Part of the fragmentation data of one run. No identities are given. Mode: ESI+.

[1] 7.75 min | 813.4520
W, up to 15%: m/z 176.1124, 245.2295, 247.2390, 263.2280, 265.2043, 338.2664, 379.2658, 387.1541, 413.1753, 427.3504, 443.1802, 457.3098, 459.2846, 811.4388
M, 15 to 50%: m/z 337.2742, 378.2637, 459.3383
S, over 50%: m/z 377.2629

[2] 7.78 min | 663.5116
W, up to 15%: m/z 119.0819, 173.1312, 180.1110, 215.1503, 221.1076, 221.2310, 261.2211, 278.9938, 307.2197, 315.1998, 334.2604, 367.2382, 470.3753, 535.3719, 661.4605
M, 15 to 50%: m/z 309.2368, 378.2657
S, over 50%: m/z 377.2607

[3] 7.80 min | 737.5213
W, up to 15%: m/z 245.2256, 252.1343, 306.2737, 337.2714, 378.3166, 381.2567, 383.2129, 409.2014, 410.2042, 411.2063, 413.1986, 504.2683, 735.5089
M, 15 to 50%: m/z 263.2332, 380.2748
S, over 50%: m/z 377.2641, 378.2677, 379.2690

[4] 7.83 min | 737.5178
W, up to 15%: m/z 175.1457, 245.2051, 265.2498, 315.0806, 335.1630, 337.2651, 355.2534, 381.2775, 383.2555, 409.1985, 411.2065, 413.1942, 437.3012, 524.3936
M, 15 to 50%: m/z 380.2720
S, over 50%: m/z 377.2655, 378.2679, 379.2706

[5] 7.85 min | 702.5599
W, up to 15%: m/z 185.1096, 229.1521, 303.2202, 346.2675, 347.2283, 348.2285, 350.2946, 378.2680, 557.4523
M, 15 to 50%: m/z 349.2897
S, over 50%: m/z 348.2852, 377.2644

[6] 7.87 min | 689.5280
W, up to 15%: m/z 331.2263, 332.2250, 336.2612, 348.2829, 379.2706
M, 15 to 50%: m/z 335.2530, 378.2679
S, over 50%: m/z 377.2642

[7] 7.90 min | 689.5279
W, up to 15%: m/z 85.1014, 212.1604, 237.1608, 252.1553, 329.2269, 332.2166, 336.2427, 348.2808, 356.2637, 378.1739, 379.2740, 395.2055, 673.4221, 687.4734
M, 15 to 50%: m/z 331.2229, 335.2534, 378.2646
S, over 50%: m/z 377.2642

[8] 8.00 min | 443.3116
W, up to 15%: m/z 95.0858, 105.0688, 123.0793, 123.1163, 133.1009, 135.0779, 150.0664, 150.0960, 152.0773, 161.1338, 163.0755, 165.0887, 177.0893, 189.0867, 205.1193
M, 15 to 50%: m/z 149.0941, 191.1041
S, over 50%: m/z 151.0741

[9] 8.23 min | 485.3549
W, up to 15%: m/z 127.0455, 139.0702, 157.0983, 167.0887, 177.0510, 183.1160, 186.0621, 187.0394, 222.0504, 229.0630, 261.2266
M, 15 to 50%: m/z 322.2815, 483.3805
S, over 50%: m/z 321.2755, 485.3569

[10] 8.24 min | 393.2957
W, up to 15%: m/z 95.0841, 109.0676, 109.0980, 117.9606, 132.1017, 137.0341, 138.0588, 146.1067, 151.0362, 158.0972, 197.0770, 361.2874
M, 15 to 50%: m/z 124.0473
S, over 50%: m/z 123.0425

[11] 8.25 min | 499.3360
W, up to 15%: m/z 95.0856, 133.0869, 140.0665, 147.0426, 177.0641, 254.0762, 301.1824, 423.3160, 483.3375, 497.3535
S, over 50%: m/z 499.3375

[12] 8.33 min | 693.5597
W, up to 15%: m/z 339.2729, 380.2827, 381.2889
M, 15 to 50%: m/z 338.2725
S, over 50%: m/z 337.2685, 379.2787

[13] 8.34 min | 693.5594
W, up to 15%: m/z 339.2758, 690.4279
M, 15 to 50%: m/z 338.2720, 380.2816
S, over 50%: m/z 337.2677, 379.2781

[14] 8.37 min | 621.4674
W, up to 15%: m/z 95.0824, 331.9487, 332.9394, 333.9436, 393.9753, 413.9835, 415.9718, 416.9569, 455.9877, 475.9919, 541.0074
M, 15 to 50%: m/z 307.2249, 338.2308, 477.9789, 558.0092
S, over 50%: m/z 337.2320, 540.0024, 621.4618

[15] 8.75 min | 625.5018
W, up to 15%: m/z 96.0884, 261.2229, 274.9259, 279.2311, 289.9361, 309.9201, 331.9506, 351.9548, 415.9744, 455.9866, 457.9817, 477.9937, 478.9784, 541.0084, 558.0120
M, 15 to 50%: m/z 540.0067, 623.0284
S, over 50%: m/z 622.0281

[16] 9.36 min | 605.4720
W, up to 15%: m/z 142.9389, 209.0849, 272.2027, 321.2401
M, 15 to 50%: m/z 307.2222
S, over 50%: m/z 605.4689

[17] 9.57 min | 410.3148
W, up to 15%: m/z 81.0693, 107.0491, 109.1041, 121.0954, 123.0752, 133.1024, 137.0622, 143.0834, 148.0464, 149.1306, 166.0942, 177.0882, 189.0910, 203.1022
M, 15 to 50%: m/z 150.0670, 152.0830, 191.1053
S, over 50%: m/z 151.0745

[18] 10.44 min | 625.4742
W, up to 15%: m/z 105.9846, 123.9971, 179.1419, 224.1779, 287.1966, 377.8057, 393.9699, 415.9763, 455.9864, 475.9896, 477.9924, 537.5344, 540.0010, 541.0110, 621.9570, 623.4899
M, 15 to 50%: m/z 623.0263
S, over 50%: m/z 622.0272

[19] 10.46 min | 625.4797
W, up to 15%: m/z 124.0849, 247.9266, 248.9836, 259.1612, 291.9343, 310.9942, 331.9419, 393.9708, 415.8869, 455.9479, 475.9968, 477.9856, 539.9933, 541.0082, 621.9087, 625.4799
M, 15 to 50%: m/z 623.0325
S, over 50%: m/z 622.0261

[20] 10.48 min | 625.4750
W, up to 15%: m/z 119.0086, 175.0347, 290.9171, 312.9450, 333.9568, 351.9554, 374.9695, 415.9677, 455.9804, 475.9686, 477.9828, 479.0206, 559.0295, 623.4733, 625.4691
M, 15 to 50%: m/z 540.0032, 623.0281
S, over 50%: m/z 622.0297

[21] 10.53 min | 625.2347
W, up to 15%: m/z 115.1088, 302.1778, 331.2061, 335.1959, 388.0898, 457.2804, 457.3194, 460.3043, 540.0104, 558.0073, 623.4490
M, 15 to 50%: m/z 623.0328
S, over 50%: m/z 622.0275

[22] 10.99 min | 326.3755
W, up to 15%: m/z 90.9758
M, 15 to 50%: m/z 186.2170
S, over 50%: m/z 326.3735

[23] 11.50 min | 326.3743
W, up to 15%: m/z 90.9762, 184.1951, 272.0355
M, 15 to 50%: m/z 186.2177
S, over 50%: m/z 326.3744

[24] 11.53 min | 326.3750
W, up to 15%: m/z 82.9423, 173.0103, 186.2198, 213.0110
S, over 50%: m/z 326.3742

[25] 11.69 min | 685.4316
W, up to 15%: m/z 105.0438, 208.8903, 216.9171, 218.9204, 266.0203, 287.9908, 336.9266, 389.9699, 427.0539, 609.3284
S, over 50%: m/z 685.4290

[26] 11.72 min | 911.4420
W, up to 15%: m/z 200.9489, 206.1321, 227.9507, 248.1736, 253.1543, 292.9661, 296.9169, 312.0415, 568.2770, 639.4819, 685.4324
M, 15 to 50%: m/z 124.0857, 158.9672, 247.1648, 294.9430
S, over 50%: m/z 226.9493

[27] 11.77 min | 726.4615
W, up to 15%: m/z 216.9323, 592.5306, 687.3848, 687.4379, 688.4427
M, 15 to 50%: m/z 686.4337
S, over 50%: m/z 685.4297

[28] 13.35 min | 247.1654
W, up to 15%: m/z 83.0613, 125.0947, 149.0841, 212.0215, 230.1394
M, 15 to 50%: m/z 107.0611, 148.0851
S, over 50%: m/z 124.0880

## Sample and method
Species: Mus musculus
Acquired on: maXis
Preparation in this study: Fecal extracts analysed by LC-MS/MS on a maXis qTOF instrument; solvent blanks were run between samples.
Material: feces
Method: maXis qTOF, LC-MS/MS
Time: before antibiotics
Treatment: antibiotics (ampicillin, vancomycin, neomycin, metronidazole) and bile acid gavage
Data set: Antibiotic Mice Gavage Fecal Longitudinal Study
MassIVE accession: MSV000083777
